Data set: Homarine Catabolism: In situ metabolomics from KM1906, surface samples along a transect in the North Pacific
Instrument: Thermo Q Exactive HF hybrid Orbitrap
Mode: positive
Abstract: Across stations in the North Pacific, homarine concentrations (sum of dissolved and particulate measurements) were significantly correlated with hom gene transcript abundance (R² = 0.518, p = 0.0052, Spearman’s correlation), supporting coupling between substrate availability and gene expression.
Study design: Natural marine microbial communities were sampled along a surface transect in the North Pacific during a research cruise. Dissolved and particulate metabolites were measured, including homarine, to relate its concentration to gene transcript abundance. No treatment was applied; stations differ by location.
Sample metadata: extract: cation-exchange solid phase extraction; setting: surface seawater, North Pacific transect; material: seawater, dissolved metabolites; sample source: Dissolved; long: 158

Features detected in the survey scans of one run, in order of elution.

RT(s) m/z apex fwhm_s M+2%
576 226.108 3.3e4 84 -
576 189.015 2.3e4 20 -
576 106.053 1.9e4 34 -
576 155.950 1.6e4 29 -
577 101.108 3.9e4 91 -
577 133.061 1.5e4 15 -
578 336.862 2.9e4 27 -
578 170.118 1.6e4 11 -
579 276.895 4.5e4 31 -
579 311.905 2.3e4 30 -
579 289.176 1.8e4 30 -
579 125.082 1.8e4 88 -
579 278.893 1.5e4 30 -
580 214.984 2.6e4 17 -
580 191.948 2.6e4 17 -
580 172.153 2.4e4 142 -
580 414.840 2.3e4 31 -
580 120.941 1.7e4 13 -
581 134.081 3.5e4 19 -
581 130.123 1.7e4 20 -
582 189.950 3.2e4 15 -
582 117.103 2.0e4 59 -
582 151.097 1.5e4 23 -
582 84.081 1.5e4 7 -
583 194.103 1.7e4 7 -
583 356.280 1.5e4 29 -
584 164.971 1.5e4 25 -
585 294.877 1.6e4 23 -
585 154.059 1.5e4 29 -
586 187.144 3.8e4 23 -
587 117.066 1.7e4 36 -
588 319.930 2.5e4 46 -
588 123.117 2.3e4 28 -
588 210.930 2.1e4 160 -
588 314.147 2.1e4 21 -
588 304.900 1.8e4 20 -
589 136.047 3.9e4 13 -
589 430.025 2.0e4 52 -
589 244.264 1.5e4 4 -
590 216.067 1.7e4 17 -
590 156.150 1.7e4 15 -
591 574.853 1.5e4 9 -
592 360.181 2.2e4 168 -
592 166.065 2.0e4 48 -
592 107.967 3.9e4 89 -
592 188.027 2.6e4 66 -
592 141.955 2.2e4 94 -
592 166.975 2.2e4 49 -
592 188.128 2.0e4 17 -
592 227.573 2.0e4 72 -
592 220.926 1.9e4 32 -
592 95.019 1.9e4 42 -
592 209.154 1.8e4 12 -
592 63.027 1.8e4 14 -
592 314.887 1.8e4 11 -
592 158.986 1.6e4 19 -
592 417.847 1.5e4 37 -
592 170.118 1.5e4 5 -
592 186.197 1.4e4 21 -
594 160.133 4.0e4 16 -
594 178.108 2.7e4 34 -
594 230.085 2.0e4 149 -
594 184.035 1.9e4 14 -
594 105.070 1.6e4 22 -
595 289.176 1.7e4 7 -
595 180.982 1.6e4 19 -
595 163.116 1.6e4 8 -
595 105.034 1.6e4 48 -
596 243.207 1.5e4 32 -
597 390.964 1.7e4 86 -
597 251.223 1.6e4 6 -
597 140.143 1.6e4 39 -
597 139.075 1.6e4 11 -
598 125.096 2.0e4 11 -
598 125.082 1.8e4 61 -
598 159.065 1.8e4 8 -
598 284.295 1.7e4 18 -
598 105.069 1.6e4 40 -
598 249.185 1.4e4 10 -
598 170.129 1.4e4 9 -
598 115.087 1.4e4 13 -
599 146.118 2.9e4 18 -
599 130.134 2.0e4 26 -
599 164.971 1.6e4 39 -
599 222.950 1.5e4 6 -
600 256.059 3.2e4 48 -
600 381.298 2.1e4 31 -
600 102.055 2.1e4 14 -
600 141.091 1.7e4 25 -
600 477.869 1.5e4 4 -
601 188.092 2.2e4 18 -
601 282.031 1.9e4 19 -
601 243.055 1.7e4 15 -
601 140.107 1.6e4 7 -
601 166.054 1.5e4 17 -
602 253.029 2.6e4 17 -
602 143.045 2.5e4 16 -
602 164.982 2.0e4 213 -
602 290.035 1.8e4 39 -
602 191.128 1.7e4 44 -
602 188.948 1.6e4 31 -
602 228.123 1.5e4 19 -
602 366.373 1.5e4 11 -
603 291.069 3.1e4 33 -
603 73.085 1.5e4 11 -
604 212.033 3.8e4 63 -
604 193.050 1.9e4 15 -
604 143.082 1.9e4 17 -
604 111.081 1.6e4 26 -
604 202.108 1.5e4 8 -
605 356.280 1.8e4 8 -
605 154.086 1.5e4 9 -
606 199.054 1.9e4 105 -
606 170.154 1.9e4 13 -
606 160.023 1.9e4 50 -
606 224.113 2.3e4 30 -
606 124.041 1.7e4 76 -
606 109.065 1.6e4 6 -
606 230.175 1.5e4 8 -
607 239.026 2.9e4 23 -
608 106.075 2.2e4 135 -
608 122.072 2.1e4 140 -
608 198.950 1.4e4 13 -
610 257.037 3.4e4 13 -
610 253.005 1.6e4 9 -
610 226.035 1.6e4 35 -
610 241.004 1.4e4 13 -
610 436.343 1.4e4 18 -
611 117.066 1.7e4 62 -
611 128.082 1.5e4 6 -
612 154.050 2.5e4 14 -
612 266.101 2.3e4 79 -
612 115.087 1.9e4 56 -
612 143.107 1.5e4 29 -
613 193.134 1.6e4 65 -
613 136.076 1.5e4 14 -
613 116.082 1.5e4 19 -
615 356.280 1.6e4 21 -
616 159.077 2.5e4 14 -
616 174.113 1.6e4 32 -
616 219.936 1.5e4 36 -
617 126.053 3.8e4 53 -
617 384.359 1.9e4 16 -
617 314.147 1.7e4 26 -
617 183.102 1.7e4 11 -
617 89.060 1.6e4 12 -
617 132.066 1.5e4 8 -
617 147.077 1.4e4 8 -
619 222.950 1.8e4 59 -
619 360.324 1.6e4 38 -
619 353.266 1.6e4 12 -
619 116.053 1.4e4 57 -
620 148.039 1.6e4 14 -
621 90.056 6.2e4 19 -
621 574.853 1.9e4 27 -
621 125.096 1.9e4 10 -
622 203.103 2.7e4 33 -
622 396.395 2.2e4 125 -
622 456.883 2.2e4 22 -
622 357.099 2.0e4 77 -
622 73.085 1.4e4 22 -
622 145.986 1.4e4 10 -
623 274.910 1.8e4 63 -
623 367.072 1.5e4 13 -
624 110.060 1.8e4 203 -
624 151.097 1.7e4 40 -
624 162.076 2.4e4 18 -
624 392.961 2.2e4 15 -
625 134.081 3.3e4 19 -
625 374.853 2.0e4 41 -
625 141.984 1.6e4 93 -
625 186.197 1.5e4 7 -
625 413.872 1.4e4 13 -
626 142.004 1.7e4 96 -
626 417.847 1.5e4 12 -
627 216.097 2.6e4 13 -
627 106.053 2.0e4 40 -
627 106.075 1.6e4 20 -
628 96.056 4.3e4 17 -
628 199.046 1.6e4 7 -
629 107.061 2.0e4 28 -
629 366.109 1.7e4 9 -
629 212.165 1.5e4 14 -
630 173.129 1.8e4 16 -
630 97.051 1.8e4 19 -
630 202.180 1.7e4 9 -
630 130.123 1.7e4 7 -
630 68.050 1.6e4 16 -
630 176.128 1.5e4 12 -
630 106.066 1.5e4 12 -
631 208.935 4.0e4 179 -
631 122.060 1.5e4 11 -
631 136.112 1.5e4 12 -
631 70.041 1.4e4 13 -
632 227.571 1.6e4 7 -
634 162.985 3.0e4 171 -
634 381.298 2.0e4 68 -
634 98.061 1.7e4 36 -
635 141.955 3.8e4 21 -
635 176.092 3.7e4 77 -
635 155.118 1.8e4 11 -
635 198.950 1.5e4 17 -
636 196.976 2.4e4 109 -
636 245.021 2.2e4 13 -
636 128.107 2.1e4 44 -
636 299.943 2.0e4 62 -
636 334.090 1.6e4 11 -
636 476.891 1.5e4 9 -
637 164.030 2.7e4 16 -
637 267.002 2.7e4 14 -
637 322.867 2.0e4 78 -
637 198.149 1.7e4 41 -
637 73.040 1.5e4 21 -
638 357.880 2.7e4 51 -
638 223.037 2.3e4 28 -
638 102.055 2.2e4 28 -
638 171.102 1.5e4 22 -
638 147.081 1.5e4 19 -
639 279.903 4.0e4 161 -
639 200.968 2.5e4 109 -
639 157.170 1.9e4 29 -
639 413.872 1.8e4 10 -
641 314.887 1.8e4 52 -
643 318.896 1.8e4 15 -
643 250.129 1.7e4 15 -
643 186.944 1.4e4 25 -
643 136.062 1.9e4 56 -
643 212.936 1.6e4 14 -
643 125.096 1.5e4 24 -
643 332.186 1.5e4 24 -
643 131.082 1.5e4 20 -
644 252.144 4.1e4 25 -
644 186.953 3.9e4 284 -
644 156.991 3.7e4 110 -
644 360.852 2.4e4 16 -
644 230.085 1.9e4 44 -
644 301.885 1.7e4 47 -
645 165.068 1.5e4 14 -
645 133.061 1.5e4 14 -
645 136.076 1.4e4 18 -
645 89.060 1.4e4 27 -
646 380.859 2.5e4 22 -
646 294.877 2.2e4 91 -
646 360.181 1.8e4 47 -
646 113.060 1.5e4 11 -
646 174.113 1.4e4 18 -
647 457.880 1.5e4 21 -
648 116.082 1.4e4 30 -
649 220.933 1.6e4 10 -
649 179.011 1.5e4 37 -
649 72.045 1.4e4 19 -
650 152.128 1.7e4 25 -
651 121.076 1.4e4 37 -
652 284.295 1.6e4 5 -
652 202.180 1.6e4 30 -
653 230.917 3.1e4 104 -
653 305.085 2.5e4 38 -
653 274.932 1.8e4 11 -
653 141.091 1.7e4 27 -
653 95.019 1.5e4 58 -
653 282.995 1.5e4 4 -
654 84.058 2.9e4 36 -
654 164.971 1.5e4 18 -
654 183.102 1.5e4 7 -
656 179.074 5.0e4 15 -
656 116.053 1.5e4 33 -
657 245.113 5.1e4 15 -
657 179.056 3.5e4 18 -
657 189.985 2.1e4 15 -
657 198.128 1.6e4 9 -
657 157.097 1.5e4 23 -
658 95.079 1.5e4 13 -
659 134.101 4.6e4 17 -
659 216.096 2.8e4 9 -
659 254.101 2.5e4 19 -
659 243.002 2.1e4 17 -
659 176.007 2.0e4 17 -
659 346.013 1.8e4 10 -
659 173.005 1.6e4 10 -
659 209.021 1.5e4 18 -
659 201.038 1.5e4 13 -
660 177.030 5.3e4 20 -
660 212.040 4.8e4 20 -
660 279.976 2.7e4 10 -
660 276.978 2.6e4 18 -
660 278.012 1.9e4 19 -
660 197.096 1.7e4 15 -
660 136.076 1.6e4 7 -
660 367.995 1.5e4 11 -
660 249.013 2.7e4 16 -
660 222.113 2.2e4 17 -
660 94.042 1.9e4 13 -
661 171.051 4.3e4 16 -
661 215.038 4.3e4 17 -
661 343.055 4.3e4 17 -
661 171.074 4.2e4 16 -
661 132.043 3.5e4 16 -
661 316.189 3.5e4 143 -
661 332.985 3.1e4 16 -
661 358.202 1.9e4 27 -
661 143.011 1.8e4 44 -
661 165.068 1.6e4 9 -
661 282.995 1.5e4 7 -
661 303.051 1.4e4 6 -
661 155.118 1.4e4 10 -
662 214.004 5.9e4 17 -
662 213.074 4.7e4 19 -
662 250.047 3.7e4 13 -
662 147.074 2.5e4 18 -
662 288.060 2.4e4 9 -
662 325.033 1.9e4 13 -
662 529.928 1.8e4 14 -
662 196.062 1.8e4 8 -
662 225.087 1.7e4 8 -
663 105.034 1.4e4 24 -
664 136.062 1.8e4 68 -
664 356.280 1.7e4 27 -
665 129.041 2.4e4 17 -
665 154.025 2.2e4 15 -
665 131.051 1.8e4 16 -
665 177.051 1.5e4 19 -
665 153.077 1.5e4 14 -
666 369.958 2.2e4 15 -
666 398.913 2.0e4 40 -
666 186.149 1.8e4 53 -
667 160.023 2.0e4 34 -
668 314.147 1.7e4 69 -
669 129.066 3.1e4 17 -
669 193.095 2.8e4 11 -
669 340.349 1.8e4 37 -
669 147.080 1.6e4 28 -
669 107.061 1.5e4 6 -
670 360.852 2.5e4 82 -
670 354.940 2.4e4 41 -
670 476.891 2.1e4 22 -
670 158.081 1.8e4 61 -
670 480.862 1.8e4 21 -
671 143.107 1.4e4 13 -
672 213.160 1.5e4 19 -
673 473.898 2.1e4 160 -
673 302.882 1.5e4 23 -
673 134.081 1.5e4 20 -
674 413.872 1.9e4 70 -
674 249.185 1.5e4 21 -
675 360.324 2.1e4 39 -
675 479.864 2.0e4 114 -
675 256.059 1.5e4 23 -
675 101.116 1.9e4 43 -
675 71.050 1.4e4 8 -
677 209.048 3.6e4 16 -
677 358.202 1.9e4 8 -
677 241.004 1.6e4 17 -
677 431.883 1.5e4 27 -
678 83.086 1.6e4 29 -
678 300.977 3.3e4 73 -
678 216.097 2.8e4 10 -
678 92.071 2.5e4 42 -
678 298.910 1.9e4 23 -
679 353.906 4.8e4 77 -
679 198.950 2.6e4 18 -
679 380.859 2.2e4 21 -
679 212.936 1.7e4 13 -
679 432.917 1.7e4 11 -
679 418.844 1.6e4 10 -
679 194.998 1.5e4 5 -
679 145.986 1.4e4 17 -
680 210.998 3.4e4 12 -
680 161.009 2.9e4 41 -
680 322.867 2.3e4 24 -
680 253.946 2.3e4 35 -
680 457.880 2.1e4 28 -
680 129.957 2.0e4 25 -
680 124.041 1.9e4 66 -
680 321.914 1.9e4 14 -
680 179.010 1.6e4 18 -
680 417.847 1.6e4 9 -
680 232.912 1.5e4 8 -
681 375.887 3.8e4 26 -
681 357.099 2.0e4 44 -
681 318.896 1.9e4 43 -
681 148.112 1.9e4 59 -
681 340.867 1.5e4 12 -
682 280.900 4.0e4 29 -
682 438.830 3.3e4 21 -
682 392.960 1.7e4 26 -
682 143.107 1.5e4 13 -
683 416.848 4.6e4 29 -
683 477.869 1.8e4 132 -
683 219.936 1.7e4 28 -
683 112.095 1.6e4 30 -
683 101.080 1.4e4 6 -
684 147.077 6.3e4 17 -
684 206.103 3.8e4 27 -
684 304.900 1.9e4 87 -
684 140.037 1.8e4 136 -
684 220.933 1.4e4 21 -
685 378.863 5.8e4 29 -
685 130.050 4.3e4 15 -
685 238.986 2.1e4 62 -
685 452.881 1.6e4 26 -
